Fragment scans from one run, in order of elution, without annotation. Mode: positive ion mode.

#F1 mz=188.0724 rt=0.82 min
strong (>30%): 170.0635 169.0857 146.0561 145.0885
medium (5-30%): 159.9740 153.9522 146.9545 132.0929

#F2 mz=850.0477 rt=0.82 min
strong (>30%): 850.0480 807.9993
medium (5-30%): 809.0078 675.9784 655.9662 563.9594 346.9798 319.9366 229.9175 228.9065

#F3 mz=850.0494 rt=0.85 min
strong (>30%): 807.9964
medium (5-30%): 850.0410 809.9816 808.9918 675.9749 563.9686 451.9388 431.9449 299.9210
weak (<5%): 245.9419

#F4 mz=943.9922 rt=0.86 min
strong (>30%): 943.9875
medium (5-30%): 905.9993 683.8381 644.0819 596.0104 580.1290 549.9460 462.8514 454.2113 337.1175

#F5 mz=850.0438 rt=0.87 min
strong (>30%): 850.0455 808.0082
medium (5-30%): 809.0073 676.9915 675.9801 655.9936 563.9612 543.9650 523.9394 247.9271

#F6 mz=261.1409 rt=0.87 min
strong (>30%): 243.1367 242.1474 198.1121
medium (5-30%): 225.1142 215.1430 203.0740 200.2100 162.0414 132.0990 86.1010

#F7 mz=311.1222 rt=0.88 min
strong (>30%): 293.1350 182.0786
medium (5-30%): 309.2473 299.1874 271.2589 251.0760 237.1556 196.9998 182.1025 158.0816

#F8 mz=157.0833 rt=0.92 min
strong (>30%): 139.1286 139.0699 125.0193 97.0215

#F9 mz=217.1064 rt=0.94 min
strong (>30%): 217.1048
medium (5-30%): 187.1368 157.0880

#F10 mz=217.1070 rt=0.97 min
strong (>30%): 211.2028 199.1029 173.1287 160.9923

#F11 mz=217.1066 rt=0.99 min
strong (>30%): 217.1044
medium (5-30%): 201.1153 192.9834 183.1050 99.0444

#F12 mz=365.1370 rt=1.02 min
strong (>30%): 363.1764 363.1378 323.1612 188.0679 183.0768 159.0943 136.0465 124.0319 117.0926 87.0459

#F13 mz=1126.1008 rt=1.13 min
strong (>30%): 205.0969 188.0698
medium (5-30%): 923.0139 922.0097 206.1004
weak (<5%): 790.0063 189.0718

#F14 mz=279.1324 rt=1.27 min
strong (>30%): 273.1122 262.2030 258.9977 243.2113 199.0912 166.0924 136.0737 116.0706 106.0305 76.0424

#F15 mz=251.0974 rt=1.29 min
strong (>30%): 217.1024 207.0575 166.0842 160.0366 149.0163 138.0495 99.9878 97.1035
medium (5-30%): 206.0739

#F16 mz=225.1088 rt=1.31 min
strong (>30%): 225.1111
medium (5-30%): 209.1965 207.1410 201.0007 184.9701 159.9682 123.1200 120.0802 111.1178 105.0298

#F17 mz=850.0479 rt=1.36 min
strong (>30%): 808.0004
medium (5-30%): 850.0548 809.0139 695.9695 675.9832 299.9319 248.9107
weak (<5%): 454.9327 359.9351 227.9265

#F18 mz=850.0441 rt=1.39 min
strong (>30%): 850.0499 807.9963
medium (5-30%): 810.0038 809.0023 675.9832 563.9766 523.9483 432.9491 431.9499 249.8967

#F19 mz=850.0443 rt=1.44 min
strong (>30%): 850.0347 808.0043
medium (5-30%): 808.9999 695.9874 676.9869 675.9764 655.9796 563.9644 543.9609
weak (<5%): 229.9163

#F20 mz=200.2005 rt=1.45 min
strong (>30%): 200.1979 88.0787
medium (5-30%): 198.1932 184.1359 183.1087 181.0871 176.9807 163.0745 154.0039 121.0664

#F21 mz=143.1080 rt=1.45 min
strong (>30%): 143.1080
medium (5-30%): 125.0937 110.0678 107.0817 101.0568 97.1002

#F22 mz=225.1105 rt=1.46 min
strong (>30%): 225.1123
medium (5-30%): 183.0916 151.1109 95.0875

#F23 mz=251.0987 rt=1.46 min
strong (>30%): 249.1897 235.1023 233.9763 215.1210 117.0963
medium (5-30%): 133.9657

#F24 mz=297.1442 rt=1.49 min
strong (>30%): 297.1407
medium (5-30%): 295.1489 295.1139 279.1344 257.2495 255.2271 239.2495 232.0976 185.1075 167.0878

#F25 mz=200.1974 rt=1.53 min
strong (>30%): 183.1061 176.9707 140.1058 137.0247

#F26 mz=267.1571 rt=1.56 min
strong (>30%): 267.1561 249.0867 220.9218 163.1163
medium (5-30%): 249.1544 244.0212 219.2119 203.0478 202.1213 127.0676

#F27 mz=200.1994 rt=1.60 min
strong (>30%): 200.1976
medium (5-30%): 182.0894 181.0835 151.0837 140.0313 123.0767 117.0537 95.0490 88.0767

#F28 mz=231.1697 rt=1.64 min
strong (>30%): 231.1660
medium (5-30%): 207.9529 203.1760 203.0290 194.1223 188.1291 135.9737 116.0713 106.0453

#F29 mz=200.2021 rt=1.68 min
strong (>30%): 200.2052
medium (5-30%): 183.1121 181.0874 166.0981 126.0633 101.0594
weak (<5%): 165.0014

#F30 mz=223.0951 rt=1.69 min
strong (>30%): 223.0914
medium (5-30%): 208.1086 200.9735 199.0084 99.0421
weak (<5%): 194.9889

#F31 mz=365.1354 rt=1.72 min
strong (>30%): 365.1395
medium (5-30%): 322.2136 264.9501 202.0747 194.0605 187.1100 168.9953 128.0790 99.0111 84.0465

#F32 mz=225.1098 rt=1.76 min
strong (>30%): 225.1116
medium (5-30%): 191.1766 143.9598 113.1005 95.0873

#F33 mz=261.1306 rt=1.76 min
strong (>30%): 261.1330
medium (5-30%): 243.2371 243.1536 242.2222 227.1552 179.1025 130.0524 128.0669

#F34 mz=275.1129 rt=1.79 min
strong (>30%): 275.1129
medium (5-30%): 257.1386 253.9035 239.1241 198.1535 181.0819 162.0370 159.0932 141.0510 111.0818

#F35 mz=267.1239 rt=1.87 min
strong (>30%): 265.1513 262.0652 251.2351 251.1301 247.9857 239.1721 233.1173 230.1276 222.0843 164.1267

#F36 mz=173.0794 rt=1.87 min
strong (>30%): 173.0796
medium (5-30%): 150.0108

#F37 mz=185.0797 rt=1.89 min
strong (>30%): 185.0828
medium (5-30%): 170.0542 167.0791 142.9673 139.9969 109.0641 107.0869

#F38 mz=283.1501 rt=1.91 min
strong (>30%): 283.1520
medium (5-30%): 267.1130 265.2526 243.2330 224.1420 219.2126 205.0820 141.0514 125.1343 99.0434

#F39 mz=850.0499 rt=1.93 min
strong (>30%): 850.0479 808.0014
medium (5-30%): 808.9990 675.9832 655.9843 564.9608 543.9678 431.9489 258.9696 246.9147

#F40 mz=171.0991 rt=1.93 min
strong (>30%): 171.0997
medium (5-30%): 148.0232

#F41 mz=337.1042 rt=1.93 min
strong (>30%): 337.1038
medium (5-30%): 335.2080 335.1859 319.1260 223.1097 191.0811
weak (<5%): 333.1604 198.1133 194.1273 144.1013

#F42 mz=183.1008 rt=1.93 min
strong (>30%): 183.1031 165.0909 159.9719 141.9617
medium (5-30%): 177.9836 165.0603 142.0073 126.0650 123.0406 105.0683

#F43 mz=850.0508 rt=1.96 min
strong (>30%): 808.0019
medium (5-30%): 809.0434 808.9914 675.9787 543.9645 411.9463 357.9481 339.9349 299.9328 234.9640

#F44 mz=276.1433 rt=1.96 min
strong (>30%): 276.1408 162.0406
medium (5-30%): 258.1476 257.1525 241.1128 239.1341 229.0495 177.1676 130.0486 111.0840

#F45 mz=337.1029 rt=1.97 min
strong (>30%): 337.1059
medium (5-30%): 318.1480 251.1611
weak (<5%): 331.2188 328.0714 321.1863 211.1333 175.1067 125.0616 99.0529

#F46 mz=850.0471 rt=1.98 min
strong (>30%): 850.0474 808.0042
medium (5-30%): 809.0079 675.9778 655.9682 543.9862 543.9402 471.9636 299.9322 175.9838

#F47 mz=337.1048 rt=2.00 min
strong (>30%): 337.1034
medium (5-30%): 320.1608 320.1358 277.1871 256.1297 245.1345 240.0974 239.1273 147.0465 84.0820

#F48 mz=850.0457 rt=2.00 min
strong (>30%): 850.0461 808.0028
medium (5-30%): 808.9998 675.9846 655.9915 543.9450 236.9517 228.9061
weak (<5%): 655.9653 583.9797

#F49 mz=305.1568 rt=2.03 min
strong (>30%): 305.1602 137.0615
medium (5-30%): 303.1378 203.0673 191.1046 190.0382 188.0697 171.0257 133.0689 117.0700

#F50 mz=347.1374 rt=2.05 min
strong (>30%): 185.0816
medium (5-30%): 328.2162 328.1794 327.0794 276.2021 264.1356 251.1048 186.0916 172.0612 153.0564

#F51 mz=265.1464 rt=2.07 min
strong (>30%): 265.1432 247.1331 121.0292
medium (5-30%): 230.1188 229.1212 217.9311 187.1040 171.0970 166.0819 161.1143

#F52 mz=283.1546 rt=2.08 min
strong (>30%): 281.1360 266.2558 251.2465 243.2286 219.1936 188.1147 177.1104 160.0347 159.0708 97.0575

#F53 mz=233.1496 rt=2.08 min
strong (>30%): 215.0522 197.0993 189.0008 179.1050 179.0093 175.1201 145.1416 85.0368

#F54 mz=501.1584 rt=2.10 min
strong (>30%): 422.1536 281.1245 271.0963 262.0949 239.1005 233.0892 215.0217 138.0702 137.0638 133.0916

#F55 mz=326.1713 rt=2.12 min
strong (>30%): 326.1713 280.1687
medium (5-30%): 282.1828 281.1713 265.1539 253.1506
weak (<5%): 281.1393 262.1602 236.1821 110.0680

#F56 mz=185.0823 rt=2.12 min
strong (>30%): 185.0790
medium (5-30%): 168.1160 156.0378 153.0550 138.1010 100.0393 99.0774
weak (<5%): 115.0412

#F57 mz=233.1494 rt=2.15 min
strong (>30%): 185.0723 181.0788 173.1302 171.1026 169.0545 155.1109 115.0516 103.0504 95.0604 87.0421

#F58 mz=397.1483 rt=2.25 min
strong (>30%): 397.1481 352.1825 345.1398 209.0760
medium (5-30%): 395.1740 379.2736 377.1809 334.1664 167.0741 123.0860

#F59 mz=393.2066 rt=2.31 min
strong (>30%): 393.2045
medium (5-30%): 377.2112 300.1267 271.0486 265.1484 217.1057 189.0874 176.0388 149.0141 133.0755

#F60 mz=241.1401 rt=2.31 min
strong (>30%): 241.1414
medium (5-30%): 225.1028 223.2143 207.0692 181.0507 152.1266 151.1132 143.1043 137.1398 97.0608

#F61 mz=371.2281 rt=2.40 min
strong (>30%): 369.1911 337.1995 309.3659 299.1032 275.1131 222.1068 201.0281 177.1112 133.0859 89.0572

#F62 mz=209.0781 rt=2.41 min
strong (>30%): 209.0807
medium (5-30%): 204.0194 191.1790 181.0898 162.1311 153.0566 149.0572 137.0608 131.0838 97.0602

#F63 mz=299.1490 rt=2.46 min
strong (>30%): 299.1451 280.1463 257.2509 245.1208 203.1136 191.1038 149.0619
medium (5-30%): 263.1745 135.0921 109.0290

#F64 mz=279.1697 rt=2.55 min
strong (>30%): 277.1365 229.0589 217.1305 165.1295 155.0815 133.0581 120.0789 107.0505 100.0510 97.0676

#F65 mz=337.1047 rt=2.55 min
strong (>30%): 337.1060
medium (5-30%): 335.1760 321.1759 319.1668 175.1113 167.0252 164.1040 151.1012 139.0522 125.0573

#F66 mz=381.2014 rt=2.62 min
strong (>30%): 381.1967
medium (5-30%): 379.1902 363.1873 321.1709 317.1358 313.2047 263.1718 203.1060 152.1135 135.1094

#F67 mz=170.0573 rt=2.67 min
strong (>30%): 170.0602 143.1033
medium (5-30%): 153.0872 123.1173 93.0691

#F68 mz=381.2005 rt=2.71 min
strong (>30%): 381.2014
medium (5-30%): 379.1753 363.1472 345.1361 207.1373 143.1021 103.0409
weak (<5%): 228.0646 225.1496 223.0930

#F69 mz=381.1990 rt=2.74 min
strong (>30%): 381.1969
medium (5-30%): 379.1694 364.1587 363.1560 345.1832 345.1396 333.1259 327.1334 267.1502 139.0505

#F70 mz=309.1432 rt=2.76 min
strong (>30%): 309.1457
medium (5-30%): 307.1535 275.1610 261.0760 231.1413 222.0830 201.1310 191.1378 139.0531 99.0793

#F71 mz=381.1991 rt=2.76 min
strong (>30%): 381.1998 363.1492
medium (5-30%): 379.1854 363.1914 345.1788 345.1458 280.1520 233.1140 191.0797 125.0982

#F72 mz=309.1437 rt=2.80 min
strong (>30%): 309.1451
medium (5-30%): 307.1428 291.1416 290.1755 289.1516 247.1368 209.1603 208.0988 155.0372 99.0845

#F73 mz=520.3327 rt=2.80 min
strong (>30%): 520.3253 281.1317 250.1220 219.1067 133.0863 103.0393
medium (5-30%): 503.3018 283.1528 272.1644 169.0524

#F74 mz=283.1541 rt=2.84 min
strong (>30%): 283.1508
medium (5-30%): 265.1475 263.1314 243.2370 225.1111 190.1157 186.0928 181.0480 123.0429 84.0822

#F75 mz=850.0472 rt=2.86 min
strong (>30%): 807.9963
medium (5-30%): 808.9890 695.9821 676.9760 675.9856 543.9545 388.9989 367.1920 295.1675 180.0882

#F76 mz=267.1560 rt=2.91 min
strong (>30%): 267.1563
medium (5-30%): 249.1131
weak (<5%): 250.1149 249.1470 219.1051 204.0775 189.0914 187.0773 159.0781 99.0435

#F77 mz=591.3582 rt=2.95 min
strong (>30%): 591.3648 445.1909 309.1444 293.1378 267.1578 197.0881 177.1139 139.0527 133.0894 89.0616

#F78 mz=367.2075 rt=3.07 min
strong (>30%): 367.2040
medium (5-30%): 365.1976 365.1382 349.1941 236.1375
weak (<5%): 351.2216 308.1699 285.1194 249.1513 227.1071

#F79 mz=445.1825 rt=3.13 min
strong (>30%): 445.1860
medium (5-30%): 443.2599 427.2729 426.2686 293.1357 239.1287 212.0840 177.0644 155.0685 121.0911

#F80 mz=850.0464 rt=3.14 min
strong (>30%): 850.0396 807.9955
medium (5-30%): 808.9987 675.9707 563.9570 557.2037 441.9893 421.2467 319.9268 309.1428

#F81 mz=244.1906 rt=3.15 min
strong (>30%): 244.1937 227.1234 199.1904 198.1815 191.1049 109.1017
medium (5-30%): 227.0588 220.0336 114.1295 97.0643

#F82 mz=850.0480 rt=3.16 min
strong (>30%): 808.0013
medium (5-30%): 850.0367 809.0031 675.9723 565.2979 431.9515 339.9450 256.9648
weak (<5%): 324.1537 228.9126

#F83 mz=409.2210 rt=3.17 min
strong (>30%): 409.2162 407.2104 391.2020
medium (5-30%): 407.1707 328.2438 319.1921 293.1882 250.1149 208.0817 173.1500

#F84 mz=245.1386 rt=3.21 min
strong (>30%): 229.1297 227.1219 217.0773 168.1516 163.1165 133.1004 130.0818 121.0944 107.0863 93.0688

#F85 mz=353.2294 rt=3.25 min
strong (>30%): 353.2274
medium (5-30%): 351.2145 351.1793
weak (<5%): 335.2120 333.1668 316.1990 314.2014 279.1691 161.0557 139.0406

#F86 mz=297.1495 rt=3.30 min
strong (>30%): 279.1360 237.0864
medium (5-30%): 280.1360 251.1026 225.0905 219.0744 211.0728 177.0884 133.0644 107.0507

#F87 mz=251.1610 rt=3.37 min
strong (>30%): 251.1600
medium (5-30%): 249.1387 233.1023 162.1425 161.1281 155.0752 148.1251 139.0423 133.0994 107.0893

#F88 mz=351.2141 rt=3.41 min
strong (>30%): 351.2116
medium (5-30%): 349.2020 235.0930
weak (<5%): 349.1541 335.2241 333.1945 293.1429 189.1365 181.0854 155.1116

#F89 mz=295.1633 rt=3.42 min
strong (>30%): 293.2007 279.1340 277.1703 211.0789 149.1347
medium (5-30%): 293.1659 251.1036 207.0967 195.0842 167.0732

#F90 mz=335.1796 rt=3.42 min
strong (>30%): 335.1800
medium (5-30%): 319.1714 319.0880 226.1834 190.1205 177.1291 171.1218 137.0616 131.1172 116.9929

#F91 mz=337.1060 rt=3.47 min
strong (>30%): 337.1078 335.1849
medium (5-30%): 335.1456 289.1837 264.1694 259.1714 259.1341 195.1046 177.1285 168.0750

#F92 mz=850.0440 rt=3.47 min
strong (>30%): 850.0453 808.0065
medium (5-30%): 810.0168 809.0117 675.9772 543.9520 451.9586 369.1342 319.9356 236.9612

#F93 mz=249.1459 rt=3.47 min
strong (>30%): 249.1442
medium (5-30%): 233.0738 213.1354 198.0195 185.0885 185.0219 129.0653 126.1003 109.0684 97.1016

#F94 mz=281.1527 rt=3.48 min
strong (>30%): 281.1501 147.0852 107.0490
medium (5-30%): 205.1211 185.1283 176.1137 162.0686 161.0925 145.0678 135.1175

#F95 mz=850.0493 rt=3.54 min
strong (>30%): 850.0430 808.0023
medium (5-30%): 809.0099 675.9816 563.9687 543.9557 359.9567 325.0952 221.0780 193.0806

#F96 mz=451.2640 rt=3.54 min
strong (>30%): 451.2651
medium (5-30%): 449.2372 434.2569 291.1720 259.0956 219.0770 213.0725 211.0876 155.1103 91.0759

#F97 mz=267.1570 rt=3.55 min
strong (>30%): 267.1537
medium (5-30%): 251.1569 233.2173 233.1110 208.0986 185.1596 161.0821 131.0699 105.0676 91.0532

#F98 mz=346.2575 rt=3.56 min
strong (>30%): 346.2547
medium (5-30%): 291.1950 232.1474 225.0726 215.1484 192.1256 185.1226 173.1203 123.0325 97.1015

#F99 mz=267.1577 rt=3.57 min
strong (>30%): 250.1638 249.1512 248.1676 231.1349 213.1390 174.0639 169.1173 153.1273 151.0811 123.0465

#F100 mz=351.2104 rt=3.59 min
strong (>30%): 351.2141 349.1935
medium (5-30%): 345.1519 333.2031 289.1021 255.1783 209.1188 177.1047 99.0444 95.0482

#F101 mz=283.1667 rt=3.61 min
strong (>30%): 281.1566 243.2248 151.1415 151.0749 107.0494
medium (5-30%): 265.1454 264.1660 223.0926 167.1006 145.1098

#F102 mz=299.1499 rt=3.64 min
strong (>30%): 299.1479
medium (5-30%): 297.1353 281.1429 258.1738 257.2423 246.1590 223.0943 221.0913 211.0756 133.0621

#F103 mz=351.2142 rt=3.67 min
strong (>30%): 351.2105 349.1960 349.1609
medium (5-30%): 335.2195 315.1879 211.1348 193.1156 176.1175 139.1132 124.0861

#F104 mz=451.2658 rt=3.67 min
strong (>30%): 451.2634
medium (5-30%): 449.3212 449.2528 449.2130 433.2595 413.2380 251.1237 250.1116 195.0981 191.0613

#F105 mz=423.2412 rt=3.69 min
strong (>30%): 405.2332 387.2257 361.1127 351.2825 231.0627 167.0730 133.0509 117.0676 99.0439 95.0837

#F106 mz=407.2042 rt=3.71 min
strong (>30%): 407.2008 251.1233
medium (5-30%): 405.2365 405.1783 344.1408 319.1468 291.1493 253.0821 191.1150 97.0606

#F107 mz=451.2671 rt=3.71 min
strong (>30%): 451.2655
medium (5-30%): 449.2495 449.2158 449.1835 435.2739 433.2575 387.1800 309.1688 245.1317 183.0970

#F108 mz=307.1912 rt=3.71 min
strong (>30%): 290.2093
medium (5-30%): 291.1758 262.2168 255.1548 181.1228 180.1353 179.1261 164.1054 163.1219 125.0933

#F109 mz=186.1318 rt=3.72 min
strong (>30%): 186.1309 163.1143
medium (5-30%): 167.1037 164.1097 164.0676
weak (<5%): 181.1182

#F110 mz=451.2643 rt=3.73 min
strong (>30%): 451.2666
medium (5-30%): 449.2458 435.2778 431.2234 347.1315 299.0887 245.1392 188.1081 95.0912 95.0478

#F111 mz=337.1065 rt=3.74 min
strong (>30%): 337.1111 335.2177 335.1903 317.2125 215.1400 193.1404 123.0484
medium (5-30%): 255.1393 159.0721 151.0047

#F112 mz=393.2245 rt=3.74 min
strong (>30%): 393.2295
medium (5-30%): 391.2237 391.2013 377.1889 375.2206 373.2015 338.2023 209.0875 163.1100 101.0609

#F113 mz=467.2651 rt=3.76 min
strong (>30%): 467.2712
medium (5-30%): 465.2515 465.2228 449.3056 449.2615 448.2632 447.2323 321.1513 283.1514 267.1285

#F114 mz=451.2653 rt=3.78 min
strong (>30%): 451.2680 449.2514
medium (5-30%): 449.2198 435.2755 433.2481 431.2391 249.1452 237.1166 173.1186 161.0606

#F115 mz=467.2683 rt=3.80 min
strong (>30%): 467.2674 465.2581
medium (5-30%): 449.2529 418.1495 391.2186 352.1953 323.0402 267.1211 139.0529 125.0617

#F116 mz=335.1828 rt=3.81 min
strong (>30%): 335.1833
medium (5-30%): 333.2024 317.2129 273.2132 183.1257 171.1180 167.0692 160.0717 120.0827 96.0904

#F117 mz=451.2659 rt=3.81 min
strong (>30%): 451.2628
medium (5-30%): 449.2472 433.2443 431.2166 335.1789 294.1788 251.1297 239.1308 226.0642 169.1269

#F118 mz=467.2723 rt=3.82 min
strong (>30%): 467.2685 465.2500
medium (5-30%): 450.2862 449.2631 448.2556 391.1736 211.1397 207.0965 139.0485
weak (<5%): 267.1117

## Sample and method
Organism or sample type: Homo sapiens
Acquired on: maXis
Study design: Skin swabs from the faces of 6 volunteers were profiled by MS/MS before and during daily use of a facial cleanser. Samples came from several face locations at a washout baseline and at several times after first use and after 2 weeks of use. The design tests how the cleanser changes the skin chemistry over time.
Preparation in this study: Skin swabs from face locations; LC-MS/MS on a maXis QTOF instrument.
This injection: treatment: Colgate facial cleanser; time: day 1, 24 hours after first use; material: facial skin swab
Data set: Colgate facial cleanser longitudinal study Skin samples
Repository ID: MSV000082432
